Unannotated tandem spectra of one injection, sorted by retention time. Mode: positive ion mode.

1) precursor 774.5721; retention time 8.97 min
257.2234: 30; 260.2334: 24; 268.2619: 27; 273.2199: 58; 274.2292: 45; 275.2367: 31; 278.2470: 33; 286.2730: 100; 290.2484: 67; 291.2554: 42; 292.2578: 44; 308.2555: 77; 326.3039: 27; 542.4885: 25; 576.4961: 33; 578.5103: 24; 771.6128: 79; 772.6097: 66

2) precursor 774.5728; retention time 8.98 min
266.2481: 20; 273.2209: 34; 274.2505: 50; 275.2378: 38; 276.2390: 25; 278.2465: 22; 286.2753: 99; 290.2480: 100; 291.2459: 25; 292.2588: 55; 308.2591: 62; 450.3617: 25; 542.4933: 32; 560.5054: 22; 576.4926: 23; 577.5004: 24; 771.6091: 32; 772.6214: 61

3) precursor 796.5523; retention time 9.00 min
184.0719: 24; 201.0413: 40; 312.1176: 23; 328.1406: 19; 334.2707: 43; 353.2574: 20; 376.1856: 19; 389.2962: 22; 404.3134: 24; 406.1388: 19; 418.3291: 24; 568.3430: 29; 569.3532: 31; 593.2732: 21; 778.5445: 40; 793.5955: 19; 794.6065: 21; 796.5571: 100

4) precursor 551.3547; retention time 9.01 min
185.0881: 13; 211.0908: 8; 222.1118: 9; 227.0984: 12; 245.1139: 9; 291.0442: 8; 298.3560: 9; 379.2056: 18; 417.1015: 9; 439.2305: 39; 440.2393: 12; 489.3283: 10; 491.3333: 31; 492.3362: 12; 493.3426: 9; 534.2890: 8; 548.3690: 13; 551.3511: 100

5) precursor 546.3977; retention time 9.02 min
167.0694: 36; 185.0809: 100; 185.1155: 36; 199.1699: 49; 207.0783: 48; 223.0940: 66; 311.2294: 39; 313.2668: 36; 329.3143: 37; 361.1684: 37; 419.2611: 37; 432.2334: 81; 434.2466: 91; 437.2088: 65; 445.2343: 36; 490.3248: 77; 500.4094: 36; 543.4264: 36

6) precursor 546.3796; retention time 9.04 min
183.0669: 8; 185.0830: 8; 255.1658: 10; 304.1993: 5; 372.2163: 5; 377.1902: 9; 429.3338: 6; 432.2437: 7; 433.2425: 12; 434.2505: 28; 435.2527: 9; 437.2115: 7; 438.2083: 5; 458.3798: 5; 490.3174: 10; 498.4336: 5; 544.3586: 13; 546.3752: 100

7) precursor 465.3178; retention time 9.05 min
195.1095: 9; 210.0862: 17; 225.0467: 14; 239.9908: 13; 241.0668: 16; 249.1520: 13; 286.0331: 13; 297.0960: 15; 352.1859: 10; 353.1922: 42; 354.1999: 20; 378.3363: 15; 416.3644: 13; 433.2871: 9; 438.2306: 14; 463.2932: 28; 463.3646: 17; 465.3217: 100

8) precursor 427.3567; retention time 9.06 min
175.1491: 26; 187.1118: 25; 189.1630: 32; 197.1315: 34; 203.1416: 24; 217.1952: 27; 229.1586: 49; 241.1965: 30; 258.2317: 34; 271.2047: 29; 285.2231: 21; 287.2013: 25; 329.2814: 27; 391.3411: 25; 409.3452: 36; 411.3480: 27; 425.3511: 27; 427.3519: 100

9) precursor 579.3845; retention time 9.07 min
224.0550: 19; 246.1890: 16; 251.1291: 32; 266.1691: 15; 309.2061: 21; 353.1218: 22; 418.2532: 15; 436.3882: 22; 447.2374: 32; 448.1479: 15; 449.2514: 25; 450.2549: 15; 465.2474: 60; 466.2476: 19; 467.2638: 37; 467.3761: 16; 577.3773: 100; 579.3912: 98

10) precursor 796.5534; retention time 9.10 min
184.0699: 14; 240.1196: 12; 261.1699: 12; 384.1682: 16; 401.0952: 17; 415.2147: 18; 423.3350: 11; 518.3569: 11; 581.3936: 13; 652.4053: 100; 653.4051: 40; 654.4092: 25; 778.5422: 29; 780.5593: 14; 792.4761: 12; 793.4959: 14; 794.5539: 54; 796.5536: 41

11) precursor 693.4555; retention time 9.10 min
211.9644: 7; 343.1933: 6; 383.0825: 7; 384.0896: 10; 392.2017: 7; 407.1578: 8; 447.2939: 9; 488.3234: 6; 491.3657: 7; 505.3854: 8; 549.4826: 7; 549.5050: 7; 600.4426: 6; 631.4135: 8; 676.5030: 6; 691.4229: 12; 691.5176: 16; 693.4583: 100

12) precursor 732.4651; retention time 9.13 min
184.0720: 12; 215.1475: 4; 238.1713: 4; 260.1609: 8; 306.1689: 21; 325.1788: 4; 412.9024: 4; 465.3254: 4; 498.3158: 5; 519.3400: 4; 560.3430: 4; 573.4930: 8; 612.4294: 4; 613.4148: 5; 672.4427: 27; 673.4407: 9; 730.4448: 5; 732.4626: 100

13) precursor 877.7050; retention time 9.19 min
189.0927: 5; 199.0963: 6; 238.0761: 6; 241.1496: 5; 262.2547: 6; 437.3345: 10; 439.3583: 100; 440.3692: 21; 441.3685: 18; 479.3578: 8; 504.4880: 7; 537.2817: 8; 592.3535: 6; 594.2371: 6; 668.4183: 5; 745.4789: 6; 857.6141: 5; 875.5980: 8

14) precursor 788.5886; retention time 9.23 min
184.0724: 34; 257.2245: 38; 273.2212: 24; 274.2269: 23; 274.2495: 32; 275.2335: 39; 276.2410: 19; 278.2476: 21; 290.2448: 59; 291.2465: 23; 292.2403: 21; 292.2595: 19; 300.2891: 100; 301.2938: 21; 308.2554: 65; 556.5071: 29; 574.5192: 25; 590.5109: 21

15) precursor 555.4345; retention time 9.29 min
164.1114: 6; 190.1272: 10; 191.1260: 7; 206.1184: 9; 208.1354: 15; 209.1163: 9; 210.1175: 8; 218.1178: 12; 234.1100: 6; 236.1282: 100; 237.1289: 15; 252.1230: 10; 254.1391: 42; 255.1419: 10; 279.1557: 5; 333.1209: 5; 391.2798: 58; 392.2824: 11

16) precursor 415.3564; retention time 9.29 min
177.1273: 17; 187.1597: 18; 189.0169: 25; 201.1650: 15; 213.1633: 24; 217.1951: 16; 227.1763: 14; 255.2066: 15; 275.2057: 12; 301.1398: 100; 302.1471: 28; 317.2844: 12; 329.3264: 17; 353.3272: 14; 395.3646: 18; 396.3760: 19; 397.3558: 35; 413.2647: 53

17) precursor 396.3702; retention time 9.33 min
174.1374: 44; 189.1645: 38; 199.1503: 100; 201.1623: 75; 213.1630: 60; 227.1830: 35; 228.1918: 31; 241.1922: 39; 242.2015: 26; 243.0798: 43; 255.2077: 43; 275.2718: 27; 301.3008: 28; 339.3135: 32; 379.3194: 35; 379.3395: 27; 394.2941: 34; 396.3688: 87

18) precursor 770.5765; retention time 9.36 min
184.0731: 55; 245.2276: 60; 259.2463: 37; 273.2179: 36; 282.2774: 31; 290.2455: 100; 291.2381: 55; 299.1735: 31; 300.2913: 77; 397.3495: 38; 402.3307: 41; 420.3458: 81; 421.3505: 49; 467.3759: 41; 544.5029: 35; 558.5241: 31; 572.4964: 65; 768.4610: 33

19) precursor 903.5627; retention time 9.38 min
520.2440: 22; 547.2642: 31; 575.2581: 100; 576.2641: 35; 589.2407: 16; 605.2305: 26; 607.2515: 70; 608.2526: 31; 609.2712: 21; 625.2578: 25; 661.3013: 85; 662.3006: 26; 845.4909: 16; 853.5453: 14; 885.5577: 30; 886.5509: 41; 901.6146: 14; 903.5695: 56

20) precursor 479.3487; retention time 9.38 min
184.0960: 3; 196.1646: 3; 203.1062: 3; 217.1140: 3; 222.1131: 2; 236.0899: 3; 250.9370: 2; 299.2188: 2; 351.2074: 4; 387.1564: 2; 399.3564: 3; 431.3372: 2; 436.0249: 3; 463.3524: 7; 477.3271: 2; 477.3886: 8; 477.4330: 2; 479.3498: 100

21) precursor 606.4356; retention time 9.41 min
214.1154: 12; 217.1188: 25; 235.1295: 38; 255.1702: 16; 258.1440: 52; 276.1612: 100; 277.1596: 43; 294.1702: 20; 322.1620: 57; 336.1803: 58; 364.1707: 24; 389.3517: 9; 434.2904: 72; 435.2955: 16; 494.3056: 11; 590.5461: 9; 604.4763: 12; 606.4344: 30

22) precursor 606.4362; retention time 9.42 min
189.1237: 10; 190.1294: 13; 217.1221: 25; 218.1239: 15; 258.1484: 81; 259.1541: 19; 276.1608: 100; 277.1620: 15; 322.1657: 52; 323.1662: 26; 336.1830: 37; 337.1841: 10; 364.1765: 16; 434.2869: 46; 435.2879: 16; 448.3008: 18; 494.3138: 21; 606.4327: 34

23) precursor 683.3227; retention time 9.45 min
217.1094: 5; 309.0848: 7; 327.0982: 4; 355.0948: 10; 356.0952: 4; 375.1222: 5; 385.0956: 4; 403.1118: 9; 532.2521: 3; 533.2452: 3; 592.2729: 14; 593.2712: 7; 594.2692: 3; 623.2931: 9; 680.4773: 4; 681.3953: 3; 681.4290: 3; 683.3228: 100

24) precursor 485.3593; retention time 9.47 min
195.0638: 25; 205.0899: 12; 209.1836: 5; 299.1580: 12; 317.1287: 10; 321.1218: 11; 358.0508: 9; 373.1893: 20; 387.3643: 9; 401.3044: 6; 415.3596: 11; 423.3120: 9; 437.3468: 8; 469.3211: 9; 482.2910: 9; 482.3711: 10; 483.3319: 6; 485.3563: 100

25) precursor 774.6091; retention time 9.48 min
184.0763: 50; 205.1935: 26; 259.2443: 32; 276.2687: 76; 277.2621: 55; 278.0632: 26; 282.2758: 61; 294.2841: 100; 295.2867: 30; 300.2854: 43; 558.5225: 52; 576.5341: 50; 577.5322: 67; 594.5359: 53; 595.5507: 31; 771.6182: 36; 772.5232: 24; 772.6148: 40

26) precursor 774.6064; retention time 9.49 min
184.0753: 39; 276.2681: 52; 277.2758: 30; 282.2784: 34; 294.2784: 57; 295.2834: 27; 300.2886: 74; 342.2989: 27; 465.1500: 33; 516.3804: 24; 558.5305: 55; 577.5319: 47; 595.5643: 29; 601.5182: 27; 717.4818: 25; 771.6173: 50; 772.4767: 25; 772.6116: 100

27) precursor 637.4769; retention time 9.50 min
177.0554: 40; 223.1449: 45; 251.1382: 31; 269.1509: 73; 311.1642: 51; 335.1985: 25; 353.2095: 64; 363.2647: 52; 381.2724: 100; 423.2857: 36; 441.2933: 68; 465.3304: 53; 466.3396: 26; 493.4041: 18; 553.4232: 27; 577.4576: 38; 635.4681: 30; 637.4709: 30

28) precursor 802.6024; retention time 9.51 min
184.0739: 95; 225.1116: 50; 292.2628: 59; 322.2698: 56; 349.1884: 49; 365.1549: 85; 384.3244: 48; 505.3795: 100; 510.1737: 61; 532.3829: 48; 595.2586: 48; 621.4863: 54; 745.4830: 88; 783.4806: 46; 799.5452: 74; 799.6278: 60; 800.5239: 62; 802.5978: 71

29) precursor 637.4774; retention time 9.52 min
177.0567: 15; 223.1465: 31; 251.1420: 26; 252.1443: 15; 269.1469: 65; 311.1602: 34; 353.2066: 47; 363.2587: 22; 364.2688: 21; 381.2709: 100; 423.2837: 42; 441.2961: 43; 465.3340: 37; 525.3540: 23; 526.3553: 15; 553.4150: 40; 577.4515: 36; 637.4755: 22

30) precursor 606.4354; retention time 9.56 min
175.1184: 4; 192.0644: 6; 216.1375: 7; 217.1214: 4; 258.1487: 11; 276.1595: 32; 277.1672: 5; 281.1382: 3; 304.1536: 26; 305.1589: 5; 322.1632: 100; 323.1664: 19; 434.2892: 21; 435.2904: 4; 546.4147: 8; 606.4376: 13

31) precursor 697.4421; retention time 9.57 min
209.1279: 18; 217.1069: 28; 255.2075: 20; 327.0940: 47; 341.1131: 17; 345.1037: 23; 346.1041: 18; 355.0887: 62; 359.1205: 34; 360.1188: 17; 373.1020: 84; 387.1192: 100; 388.1179: 32; 419.1436: 26; 420.1508: 21; 506.3544: 16; 694.4670: 40; 695.4094: 17

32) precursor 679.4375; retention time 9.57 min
184.0654: 6; 193.0893: 15; 219.0599: 8; 227.1295: 9; 228.1335: 6; 237.0771: 19; 239.0907: 30; 240.0912: 12; 257.1032: 25; 313.1664: 12; 403.1100: 7; 460.1673: 7; 507.2877: 13; 619.4153: 12; 624.3156: 7; 675.4686: 6; 677.4254: 28; 679.4371: 100

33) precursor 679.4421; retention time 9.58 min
209.0854: 8; 221.0826: 12; 237.0869: 6; 239.0900: 37; 241.1004: 7; 257.0995: 9; 318.2388: 6; 333.2410: 6; 505.2870: 6; 507.2814: 8; 508.3055: 9; 568.3251: 7; 619.4150: 10; 620.4126: 6; 675.4584: 8; 677.4183: 28; 677.4659: 15; 679.4387: 100

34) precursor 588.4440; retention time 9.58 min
185.0814: 18; 193.0455: 27; 195.0657: 19; 207.0618: 13; 211.0593: 27; 213.0752: 100; 214.0804: 12; 229.0644: 13; 230.0769: 8; 257.1172: 10; 263.1289: 9; 269.1332: 15; 269.1647: 9; 273.1212: 10; 285.1331: 25; 419.2533: 9; 479.2525: 7; 531.3668: 13

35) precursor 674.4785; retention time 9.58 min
184.0714: 30; 193.0836: 43; 219.0603: 19; 221.0809: 24; 237.0747: 50; 239.0914: 100; 239.2437: 21; 255.0845: 20; 257.1038: 34; 305.1308: 21; 309.1288: 21; 332.1613: 19; 411.3598: 19; 412.3691: 21; 562.3280: 19; 593.2823: 19; 671.4851: 96; 672.4388: 38

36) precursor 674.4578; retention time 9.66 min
239.0902: 20; 248.1288: 19; 293.1719: 63; 294.1364: 32; 295.1367: 29; 312.1474: 20; 326.1622: 33; 327.1817: 18; 331.1010: 22; 335.2218: 49; 361.1104: 22; 391.2255: 16; 411.3567: 21; 421.2481: 18; 577.5146: 31; 671.4764: 87; 672.4871: 33; 674.4578: 100

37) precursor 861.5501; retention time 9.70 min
415.1747: 100; 416.1770: 29; 471.2368: 94; 472.2423: 19; 527.2996: 91; 528.3013: 28; 563.2247: 25; 564.2318: 8; 581.2385: 9; 583.3626: 5; 619.2900: 16; 620.2885: 6; 675.3518: 16; 676.3613: 5; 731.4169: 17; 732.4249: 6; 800.5317: 5; 861.5516: 15

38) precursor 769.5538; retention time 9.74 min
242.1557: 22; 260.1679: 33; 286.1379: 15; 288.1556: 36; 304.1588: 13; 306.1677: 24; 332.1470: 42; 334.1631: 100; 334.2160: 13; 335.1657: 27; 352.1766: 94; 389.2038: 13; 390.2350: 14; 408.2313: 33; 421.2487: 23; 430.2890: 19; 477.3255: 18; 712.4815: 18

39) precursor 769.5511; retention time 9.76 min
270.1549: 30; 276.2751: 23; 288.1608: 32; 306.1724: 23; 316.1544: 24; 332.1513: 30; 333.1583: 30; 334.1652: 100; 350.1616: 38; 352.1734: 35; 389.2128: 21; 406.2113: 23; 408.2321: 22; 422.2594: 20; 430.2824: 29; 463.2726: 19; 464.3065: 21; 767.5535: 19

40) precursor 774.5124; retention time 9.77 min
184.0769: 6; 276.2684: 18; 288.1568: 7; 332.1508: 7; 334.1662: 7; 335.1651: 9; 335.2202: 8; 352.1765: 7; 475.3860: 7; 494.1922: 6; 712.4667: 7; 714.4917: 15; 716.4929: 7; 770.5276: 9; 771.5602: 7; 772.4955: 24; 772.6289: 9; 774.5074: 100

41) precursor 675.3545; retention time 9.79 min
217.0837: 5; 273.0781: 5; 286.1556: 4; 340.3597: 5; 345.1799: 8; 363.1825: 6; 364.2341: 5; 499.2414: 4; 502.3762: 6; 533.2448: 9; 592.2715: 11; 593.2681: 6; 611.4554: 4; 615.3339: 17; 616.3341: 14; 629.4398: 5; 673.4938: 9; 675.3547: 100

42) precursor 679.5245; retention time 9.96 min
251.1357: 9; 279.1356: 47; 353.2048: 16; 383.2473: 9; 391.2581: 100; 392.2632: 33; 409.2642: 17; 437.3427: 10; 465.3323: 21; 483.3439: 16; 521.3948: 31; 522.3944: 12; 551.3240: 11; 567.3974: 16; 595.4705: 28; 596.4692: 14; 677.3530: 17; 679.5154: 21

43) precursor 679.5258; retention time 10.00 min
205.1352: 19; 249.2593: 12; 251.1436: 15; 335.1971: 100; 336.1991: 26; 339.1607: 12; 391.2547: 55; 392.2624: 20; 409.2690: 30; 465.3355: 44; 466.3459: 20; 493.4062: 16; 551.3280: 13; 595.4610: 30; 596.4634: 29; 621.4055: 11; 677.3597: 33; 677.4772: 12

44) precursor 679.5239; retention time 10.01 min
275.1134: 13; 307.1972: 12; 335.1960: 100; 336.1979: 15; 353.2077: 12; 383.2392: 15; 391.2599: 72; 392.2602: 20; 409.2649: 12; 465.3322: 52; 466.3305: 42; 493.3864: 19; 495.2564: 12; 567.4012: 12; 595.4598: 20; 596.4749: 17; 677.3710: 13; 677.4610: 39

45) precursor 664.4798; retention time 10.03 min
215.1759: 8; 241.1940: 9; 306.1271: 9; 336.2166: 12; 337.0833: 15; 369.0976: 13; 380.1980: 9; 383.2544: 8; 387.1224: 36; 388.1259: 8; 440.2306: 10; 492.3277: 18; 508.3661: 11; 510.3412: 11; 551.4198: 8; 552.3528: 100; 553.3547: 16; 664.4748: 71

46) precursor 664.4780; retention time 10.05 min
215.1294: 9; 260.1280: 13; 306.1327: 8; 334.2000: 12; 336.2241: 9; 380.2058: 8; 390.2581: 8; 396.2390: 11; 436.2691: 16; 440.2235: 24; 492.3322: 15; 508.3480: 8; 548.4097: 8; 552.3513: 62; 553.3533: 21; 661.4902: 8; 662.6765: 10; 664.4814: 100

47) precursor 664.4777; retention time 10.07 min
227.1994: 8; 260.1317: 6; 278.1334: 8; 324.1393: 6; 334.1980: 12; 380.2063: 17; 446.3227: 8; 492.3339: 19; 493.3415: 10; 497.2869: 7; 551.3221: 12; 552.3546: 48; 553.3551: 19; 604.4663: 6; 661.4285: 8; 661.5010: 7; 662.4960: 15; 664.4807: 100

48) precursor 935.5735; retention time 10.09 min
565.2466: 14; 566.2615: 16; 567.2795: 21; 593.2812: 13; 597.2158: 12; 607.2466: 13; 639.2844: 100; 640.2797: 54; 653.2687: 13; 654.2688: 16; 656.2742: 22; 657.2760: 81; 658.2730: 24; 659.2772: 14; 661.2960: 11; 917.5482: 15; 933.5571: 21; 935.5688: 52

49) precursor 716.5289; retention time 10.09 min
221.0824: 38; 249.0742: 42; 265.0678: 15; 265.2473: 18; 267.0867: 100; 268.0966: 20; 275.2017: 14; 285.1030: 35; 305.1413: 16; 313.2826: 15; 330.3152: 14; 341.1701: 14; 351.2202: 14; 424.2686: 25; 514.4568: 15; 575.5001: 15; 713.5482: 14; 714.4828: 14

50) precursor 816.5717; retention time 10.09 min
231.1933: 9; 239.0930: 9; 265.1096: 16; 283.1167: 75; 283.1570: 10; 325.1405: 10; 458.2473: 11; 518.3853: 10; 546.4376: 11; 565.4326: 10; 593.2722: 10; 603.5387: 9; 609.2712: 11; 755.5627: 9; 756.5383: 19; 796.0973: 10; 814.5504: 39; 816.5641: 100

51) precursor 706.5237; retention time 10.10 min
264.2644: 6; 285.2870: 5; 306.1354: 5; 334.1339: 6; 352.1364: 9; 356.0685: 6; 418.2657: 11; 436.2693: 7; 438.2785: 6; 464.2673: 9; 482.2748: 25; 548.4048: 5; 576.3908: 9; 594.3986: 78; 595.4138: 25; 595.4769: 5; 596.3928: 6; 706.5247: 100

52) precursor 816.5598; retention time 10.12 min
218.0468: 5; 263.0899: 6; 265.1054: 12; 281.0996: 11; 283.1187: 33; 323.1071: 7; 324.1223: 6; 362.1698: 8; 363.1633: 8; 380.1712: 5; 517.3875: 8; 704.4280: 8; 756.5339: 27; 761.5065: 7; 813.5878: 11; 814.5316: 25; 814.5905: 6; 816.5607: 100

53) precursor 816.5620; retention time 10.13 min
237.1096: 5; 265.1047: 7; 281.1032: 7; 283.1175: 33; 284.1177: 9; 293.1699: 8; 301.1322: 5; 320.1464: 5; 321.1420: 7; 325.1317: 5; 380.1862: 6; 491.3854: 6; 704.4399: 6; 756.5479: 9; 813.5826: 6; 814.5433: 13; 815.0295: 4; 816.5577: 100

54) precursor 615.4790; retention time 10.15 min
177.0894: 100; 178.0924: 20; 193.1204: 60; 223.0538: 11; 237.1436: 10; 241.0694: 23; 263.1342: 9; 304.1144: 13; 309.2019: 42; 310.2046: 17; 325.2356: 13; 337.2364: 56; 339.2419: 11; 339.2942: 8; 340.2934: 11; 469.3475: 54; 470.3494: 13; 497.3746: 11

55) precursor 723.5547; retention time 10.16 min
201.0913: 17; 203.1070: 26; 206.1913: 32; 221.1914: 18; 231.1748: 21; 244.1385: 17; 249.1864: 21; 277.1783: 100; 278.1826: 32; 290.1357: 30; 295.1910: 18; 332.1471: 18; 412.3339: 18; 425.3415: 18; 427.3550: 30; 481.2886: 18; 687.5257: 33; 705.5453: 45

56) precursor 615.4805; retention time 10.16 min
177.0883: 100; 191.1021: 18; 193.1184: 53; 195.0651: 15; 197.0802: 8; 223.0579: 9; 241.0734: 24; 265.1715: 9; 304.1174: 13; 309.2061: 38; 313.2725: 13; 337.2356: 47; 338.2404: 8; 339.2949: 15; 353.2686: 11; 411.3582: 10; 469.3510: 14; 497.3892: 13

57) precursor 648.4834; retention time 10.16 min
177.0872: 45; 190.1236: 43; 193.1188: 37; 245.1124: 22; 265.1721: 18; 276.1631: 16; 286.1462: 48; 304.1530: 34; 322.1616: 19; 332.2183: 27; 360.2163: 20; 378.2274: 100; 379.2352: 28; 406.2242: 29; 407.2212: 19; 434.2877: 34; 462.2855: 16; 648.4813: 32

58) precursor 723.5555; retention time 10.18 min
205.1154: 36; 235.2257: 30; 249.1828: 41; 277.1793: 100; 290.1338: 39; 295.1927: 25; 308.1487: 65; 334.1239: 25; 336.1361: 25; 367.2608: 27; 395.2604: 26; 397.3404: 32; 398.3514: 25; 429.3696: 32; 482.2917: 29; 544.5075: 39; 705.5383: 62; 721.4877: 54

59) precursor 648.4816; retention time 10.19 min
177.0873: 19; 190.1213: 95; 227.1059: 20; 245.1165: 32; 276.1547: 22; 286.1450: 96; 304.1548: 67; 305.1594: 26; 322.1706: 37; 350.1610: 51; 378.2280: 100; 379.2330: 23; 406.2230: 30; 462.2804: 19; 463.2887: 18; 490.3506: 24; 645.4477: 22; 646.4521: 22

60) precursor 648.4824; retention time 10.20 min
177.0851: 10; 190.1217: 27; 217.1234: 7; 242.1525: 7; 258.1499: 12; 286.1427: 100; 287.1459: 15; 304.1526: 65; 322.1672: 11; 350.1595: 12; 360.2113: 8; 378.2292: 28; 379.2293: 11; 389.2367: 6; 406.2201: 27; 434.2927: 11; 469.3542: 9; 490.3502: 9

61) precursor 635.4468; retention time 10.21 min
179.1067: 5; 242.0695: 4; 255.0797: 5; 291.0911: 4; 298.1414: 4; 313.2037: 4; 339.2836: 11; 373.3868: 5; 409.1841: 4; 467.2570: 4; 521.3023: 32; 522.2999: 8; 523.3212: 15; 524.3270: 13; 549.3845: 5; 603.5291: 6; 633.4305: 94; 635.4491: 100

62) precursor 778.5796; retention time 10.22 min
181.1452: 1; 184.0693: 1; 239.0926: 1; 247.2448: 1; 299.0590: 1; 339.2899: 1; 341.0182: 1; 353.1793: 1; 355.0704: 2; 373.0917: 1; 435.2893: 1; 479.3771: 1; 498.3995: 1; 719.5726: 1; 775.5236: 1; 776.5239: 2; 776.5632: 2; 778.5794: 100

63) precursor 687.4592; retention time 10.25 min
257.0907: 24; 258.0854: 14; 277.1033: 11; 295.0657: 18; 295.1224: 11; 307.8217: 20; 313.0854: 50; 313.1292: 16; 314.0766: 28; 317.1127: 70; 318.1131: 17; 327.1017: 44; 328.1000: 11; 345.1077: 70; 346.1165: 14; 377.1354: 100; 405.2252: 13; 409.1573: 20

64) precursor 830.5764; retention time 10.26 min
182.0749: 4; 251.1301: 3; 289.1631: 4; 310.0970: 3; 332.1526: 3; 333.1549: 3; 334.1637: 13; 335.1692: 6; 400.2461: 3; 492.1704: 4; 493.3848: 3; 524.1894: 3; 606.3249: 3; 650.5696: 3; 668.5813: 4; 770.5573: 8; 828.5657: 15; 830.5748: 100

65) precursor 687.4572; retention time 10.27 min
207.2140: 25; 257.0968: 49; 257.1867: 21; 277.1110: 30; 282.2752: 21; 295.1254: 36; 299.0628: 28; 313.0785: 65; 317.1132: 85; 327.0957: 33; 345.1082: 100; 345.1413: 28; 355.0619: 26; 359.0303: 24; 377.1331: 56; 378.1370: 53; 495.4096: 20; 517.3954: 30

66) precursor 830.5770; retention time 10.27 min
217.1091: 4; 295.1198: 3; 297.1409: 4; 307.1728: 3; 334.1644: 11; 335.1656: 8; 339.0953: 4; 352.1769: 5; 383.0836: 3; 468.2898: 4; 650.5668: 6; 718.4593: 4; 770.5486: 11; 771.5643: 8; 772.5511: 4; 828.5605: 22; 828.6348: 5; 830.5722: 100

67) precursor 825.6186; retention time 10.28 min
260.1628: 5; 283.1176: 11; 288.1554: 14; 295.1182: 6; 306.1677: 21; 332.1482: 7; 333.1527: 6; 334.1639: 100; 335.1632: 19; 335.2212: 4; 350.1972: 4; 352.1752: 26; 353.1750: 4; 368.1984: 4; 465.3136: 8; 530.1644: 4; 822.5477: 10; 823.5851: 7

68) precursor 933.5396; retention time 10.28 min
545.2203: 24; 550.2138: 48; 591.2672: 21; 605.2499: 17; 607.2600: 22; 623.2482: 32; 636.2582: 84; 637.2573: 65; 639.2377: 33; 655.2413: 24; 872.5523: 18; 915.5291: 21; 916.5392: 23; 917.5392: 25; 929.6416: 35; 931.5767: 18; 931.6501: 19; 933.5444: 100

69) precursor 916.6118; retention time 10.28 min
378.1838: 6; 551.2713: 31; 552.2678: 14; 575.2661: 8; 589.2411: 7; 591.2638: 17; 593.2823: 10; 607.2496: 11; 623.2579: 9; 624.2514: 7; 639.2872: 19; 640.2814: 10; 856.5939: 11; 857.5837: 7; 883.5234: 7; 899.5115: 7; 901.5433: 10; 916.6096: 100

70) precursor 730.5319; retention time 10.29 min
202.1241: 7; 237.0779: 19; 239.0921: 100; 240.0944: 9; 257.1021: 22; 258.1037: 8; 282.2733: 6; 294.1330: 49; 295.1376: 18; 369.2350: 11; 391.2798: 19; 392.2812: 6; 417.2942: 10; 477.3219: 34; 478.3213: 9; 589.5103: 8; 618.3929: 12; 728.5082: 31

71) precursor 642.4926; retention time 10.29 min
184.0573: 19; 193.0516: 30; 202.0750: 27; 209.0779: 11; 211.0601: 100; 213.0787: 9; 229.0718: 69; 250.1826: 9; 253.0676: 9; 268.1894: 13; 296.1833: 18; 314.1998: 20; 315.2083: 9; 326.1773: 9; 339.2899: 16; 369.2419: 10; 426.3231: 19; 542.4546: 9

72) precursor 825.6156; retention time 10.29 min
260.1629: 9; 288.1577: 12; 295.1157: 12; 304.1595: 7; 306.1746: 19; 316.1508: 16; 332.1504: 14; 333.1547: 8; 334.1645: 100; 335.1703: 21; 336.1859: 6; 347.3002: 14; 350.1650: 19; 352.1772: 40; 353.1808: 9; 370.1830: 6; 480.3271: 12; 768.5372: 10

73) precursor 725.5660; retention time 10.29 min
220.1362: 13; 228.0904: 11; 237.0706: 11; 244.1312: 14; 248.1289: 26; 250.1435: 12; 262.1458: 10; 266.1417: 12; 276.1241: 20; 290.1363: 26; 292.1587: 9; 294.1359: 100; 295.1396: 14; 312.1407: 24; 318.1318: 14; 334.1289: 11; 336.1404: 19; 666.5421: 11

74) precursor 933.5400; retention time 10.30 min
217.1029: 43; 550.2167: 47; 591.2593: 20; 594.2806: 24; 625.2557: 29; 636.2637: 39; 637.2292: 20; 637.2673: 34; 639.2578: 28; 640.2652: 25; 657.2632: 22; 735.5135: 23; 763.3699: 30; 915.5247: 47; 916.5316: 33; 929.6470: 37; 930.6414: 100; 933.5461: 73

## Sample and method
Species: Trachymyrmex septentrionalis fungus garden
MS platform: maXis
Study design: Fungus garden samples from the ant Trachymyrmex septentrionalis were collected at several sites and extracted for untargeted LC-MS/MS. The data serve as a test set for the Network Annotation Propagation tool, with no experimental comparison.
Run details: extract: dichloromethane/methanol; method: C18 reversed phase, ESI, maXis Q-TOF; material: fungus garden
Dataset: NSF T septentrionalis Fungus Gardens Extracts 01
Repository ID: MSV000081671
